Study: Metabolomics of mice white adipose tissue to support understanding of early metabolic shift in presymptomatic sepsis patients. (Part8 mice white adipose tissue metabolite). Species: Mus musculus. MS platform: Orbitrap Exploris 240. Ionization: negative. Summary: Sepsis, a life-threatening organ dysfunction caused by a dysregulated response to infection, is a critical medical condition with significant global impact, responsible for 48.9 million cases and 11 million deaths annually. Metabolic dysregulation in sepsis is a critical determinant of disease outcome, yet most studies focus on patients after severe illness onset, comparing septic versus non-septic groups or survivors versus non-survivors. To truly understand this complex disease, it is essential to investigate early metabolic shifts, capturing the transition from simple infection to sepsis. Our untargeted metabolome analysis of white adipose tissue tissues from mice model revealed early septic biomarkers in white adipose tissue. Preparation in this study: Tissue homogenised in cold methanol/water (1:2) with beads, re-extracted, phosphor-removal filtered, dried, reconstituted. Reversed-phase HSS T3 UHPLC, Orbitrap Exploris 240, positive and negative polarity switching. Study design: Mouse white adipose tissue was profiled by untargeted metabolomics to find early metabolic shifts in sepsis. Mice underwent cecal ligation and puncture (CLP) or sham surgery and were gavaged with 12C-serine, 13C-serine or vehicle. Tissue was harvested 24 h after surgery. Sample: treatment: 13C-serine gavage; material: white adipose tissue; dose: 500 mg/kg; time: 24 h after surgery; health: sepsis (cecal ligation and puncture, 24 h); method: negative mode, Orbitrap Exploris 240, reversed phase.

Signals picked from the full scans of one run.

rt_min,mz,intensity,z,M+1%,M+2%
1.53,157.872,5.9e5,-,-,-
1.53,183.848,2.5e5,-,-,-
1.54,287.926,3.5e5,-,-,-
1.54,297.955,2.6e5,-,-,-
1.54,289.923,2.1e5,-,-,-
1.55,235.926,2.8e6,1,4,-
1.55,145.931,2.0e6,1,2,1
1.55,88.040,1.2e6,-,-,-
1.55,206.973,1.1e6,1,5,-
1.55,198.936,6.7e5,-,-,-
1.55,68.996,5.8e5,-,-,-
1.55,338.109,4.1e5,-,-,-
1.55,130.062,4.1e5,-,-,-
1.55,99.009,3.0e5,-,-,-
1.56,112.986,2.2e6,1,2,-
1.56,305.013,2.1e6,1,9,2
1.56,226.996,1.4e6,1,9,33
1.56,173.009,6.2e5,1,7,-
1.56,279.908,3.5e5,1,5,26
1.56,325.913,3.4e5,1,11,28
1.56,102.949,3.1e5,-,-,-
1.56,289.937,2.6e5,-,-,-
1.57,315.885,7.9e5,1,8,59
1.59,166.018,2.4e5,-,-,-
1.60,133.014,3.2e5,-,-,-
1.65,215.868,1.7e6,1,2,-
1.65,127.870,9.5e5,-,-,-
1.73,125.873,1.5e6,1,3,-
1.73,217.866,1.1e6,-,-,-
1.73,137.899,4.8e5,1,3,-
1.73,197.902,4.6e5,-,-,-
1.77,225.897,1.8e6,1,3,33
1.77,135.902,1.4e6,1,1,-
1.77,207.931,5.6e5,1,3,2
1.83,68.996,4.5e5,-,-,-
1.83,102.949,3.0e5,-,-,-
1.83,260.994,2.3e5,-,-,-
1.88,102.949,2.9e5,-,-,-
1.93,68.996,3.8e5,-,-,-
1.96,317.937,9.7e5,1,11,59
1.96,327.966,5.4e5,1,14,32
1.97,68.996,4.4e5,-,-,-
1.97,337.994,3.0e5,1,13,-
2.00,125.873,1.4e6,-,-,-
2.00,127.870,9.4e5,-,-,-
2.00,207.837,7.0e5,1,2,32
2.00,205.840,6.8e5,-,-,-
2.00,163.847,2.9e5,-,-,-
2.06,89.024,1.3e6,-,-,-
2.08,243.968,1.4e6,-,-,-
2.08,171.947,5.2e5,-,-,-
2.08,173.962,2.5e5,-,-,-
2.10,231.968,2.2e6,1,4,1
2.10,187.042,1.2e6,1,8,-
2.10,68.996,4.8e5,-,-,-
2.10,178.920,4.0e5,-,-,-
2.10,232.976,3.0e5,-,-,-
2.10,186.046,2.8e5,-,-,-
2.10,187.978,2.2e5,-,-,-
2.11,90.028,4.9e5,1,9,6
2.13,213.889,2.8e5,-,-,-
2.15,102.949,2.5e5,-,-,-
2.20,125.873,1.3e6,-,-,-
2.20,135.902,1.2e6,-,-,-
2.22,127.870,8.5e5,-,-,-
2.24,145.931,1.4e6,-,-,-
2.30,178.978,8.1e5,-,-,-
2.30,102.949,2.8e5,-,-,-
2.36,100.934,2.5e5,-,-,-
2.36,129.936,2.3e5,-,-,-
2.38,135.902,1.7e6,-,-,-
2.38,125.873,1.5e6,-,-,-
2.42,102.949,2.6e5,-,-,-
2.45,134.865,4.4e5,-,-,-
2.45,68.996,3.3e5,-,-,-
2.45,155.874,2.6e5,-,-,-
2.46,102.949,3.1e5,-,-,-
2.48,219.845,2.2e5,-,-,-
2.49,68.996,3.8e5,-,-,-
2.49,111.020,3.7e5,1,5,-
2.49,229.874,2.2e5,-,-,-
2.56,127.870,9.9e5,-,-,-
2.62,102.949,2.9e5,-,-,-
2.62,128.035,2.5e5,1,9,-
2.62,262.929,2.3e5,1,8,29
2.67,68.996,3.1e5,-,-,-
2.69,125.873,1.7e6,-,-,-
2.69,127.870,1.1e6,-,-,-
2.69,100.934,5.6e5,-,-,-
2.82,125.873,1.6e6,-,-,-
2.84,215.868,2.0e6,1,2,66
2.84,207.837,7.3e5,1,3,31
2.84,163.847,3.0e5,-,-,-
2.84,116.929,3.0e5,-,-,-
2.84,161.850,2.9e5,-,-,-
2.84,219.863,2.3e5,-,-,-
2.84,187.874,2.1e5,-,-,-
2.86,205.840,7.0e5,-,-,-
2.86,100.934,6.1e5,-,-,-
2.86,129.936,3.7e5,-,-,-
2.88,102.949,2.6e5,-,-,-
2.96,68.996,3.1e5,-,-,-
2.99,102.949,2.8e5,-,-,-
3.02,137.899,5.5e5,-,-,-
3.04,225.897,2.2e6,1,3,32
3.04,135.902,1.7e6,-,-,-
3.04,197.902,5.8e5,-,-,-
3.07,68.996,2.8e5,-,-,-
3.18,125.873,1.6e6,1,3,-
3.26,102.949,2.7e5,-,-,-
3.28,135.902,1.7e6,-,-,-
3.28,68.996,2.9e5,-,-,-
3.29,125.873,1.5e6,-,-,-
3.36,102.949,2.6e5,-,-,-
3.39,68.996,3.2e5,-,-,-
3.42,102.949,2.8e5,-,-,-
3.53,125.873,1.6e6,-,-,-
3.55,127.870,1.1e6,-,-,-
3.55,100.934,5.6e5,-,-,-
3.56,137.899,5.1e5,-,-,-
3.61,100.934,3.1e5,-,-,-
3.66,102.949,3.2e5,1,3,-
3.71,116.928,2.7e5,-,-,-
3.76,165.005,3.0e5,1,12,-
3.77,167.021,7.6e5,1,9,2
3.78,68.996,2.9e5,-,-,-
3.85,125.873,1.5e6,-,-,-
3.85,68.996,2.9e5,-,-,-
4.00,68.996,5.6e5,-,-,-
4.01,160.842,2.4e5,-,-,-
4.01,353.060,2.2e5,-,-,-
4.02,380.224,2.1e6,1,16,3
4.02,426.230,1.3e6,1,18,4
4.02,241.083,4.5e5,-,-,-
4.02,275.044,4.2e5,-,-,-
4.02,494.218,3.4e5,1,18,4
4.02,521.382,3.2e5,1,21,-
4.02,336.235,2.9e5,1,11,-
4.02,444.011,2.5e5,1,25,5
4.02,370.196,2.0e5,1,14,32
4.03,285.073,2.2e6,-,-,-
4.03,379.218,6.1e5,-,-,-
4.03,286.081,5.8e5,1,7,8
4.03,102.949,3.8e5,-,-,-
4.03,425.224,3.6e5,-,-,-
4.03,331.078,3.4e5,1,10,-
4.03,276.052,3.3e5,1,6,36
4.05,68.996,5.6e5,-,-,-
4.05,284.066,3.2e5,-,-,-
4.05,162.839,2.6e5,-,-,-
4.08,134.865,3.4e5,-,-,-
4.11,100.934,5.3e5,-,-,-
4.11,129.936,3.4e5,-,-,-
4.11,116.929,2.7e5,-,-,-
4.11,199.899,2.1e5,-,-,-
4.18,207.931,8.3e5,1,3,2
4.18,137.899,7.1e5,-,-,-
4.18,197.902,5.6e5,1,2,-
4.18,163.941,2.2e5,-,-,-
4.19,235.926,3.1e6,1,5,1
4.19,225.897,2.9e6,1,3,33
4.19,145.931,2.6e6,1,2,1
4.19,135.902,2.4e6,-,-,-
4.19,215.869,2.0e6,-,-,-
4.19,125.873,1.5e6,1,2,69
4.19,217.866,1.2e6,-,-,-
4.19,100.934,3.2e5,-,-,-
4.19,129.936,2.7e5,-,-,-
4.19,219.863,2.0e5,-,-,-
4.22,68.996,4.4e5,-,-,-
4.23,132.868,4.2e5,-,-,-
4.23,102.949,3.1e5,-,-,-
4.24,89.024,3.1e5,-,-,-
4.29,135.031,8.1e5,1,7,-
4.30,68.996,5.3e5,-,-,-
4.31,117.019,2.1e5,-,-,-
4.39,102.949,3.1e5,-,-,-
4.41,68.996,5.8e5,-,-,-
4.42,129.936,2.3e5,-,-,-
4.47,102.949,3.0e5,-,-,-
4.52,68.996,5.4e5,-,-,-
4.53,132.868,4.7e5,-,-,-
4.53,134.865,3.7e5,-,-,-
4.56,151.026,1.8e6,1,9,2
4.61,243.062,1.3e6,1,11,-
4.61,357.055,1.0e6,1,14,-
4.61,377.956,7.5e5,1,15,28
4.61,367.927,7.5e5,-,-,-
4.61,387.985,6.4e5,1,16,-
4.61,369.924,4.8e5,1,11,13
4.61,279.039,3.9e5,-,-,-
4.61,306.058,2.0e5,-,-,-
4.62,102.949,3.2e5,-,-,-
4.69,652.343,3.0e5,1,33,-
4.71,68.996,5.7e5,-,-,-
4.71,102.949,3.2e5,-,-,-
4.72,132.868,4.7e5,-,-,-
4.72,134.865,3.8e5,-,-,-
4.72,155.874,3.3e5,-,-,-
4.72,157.872,2.2e5,-,-,-
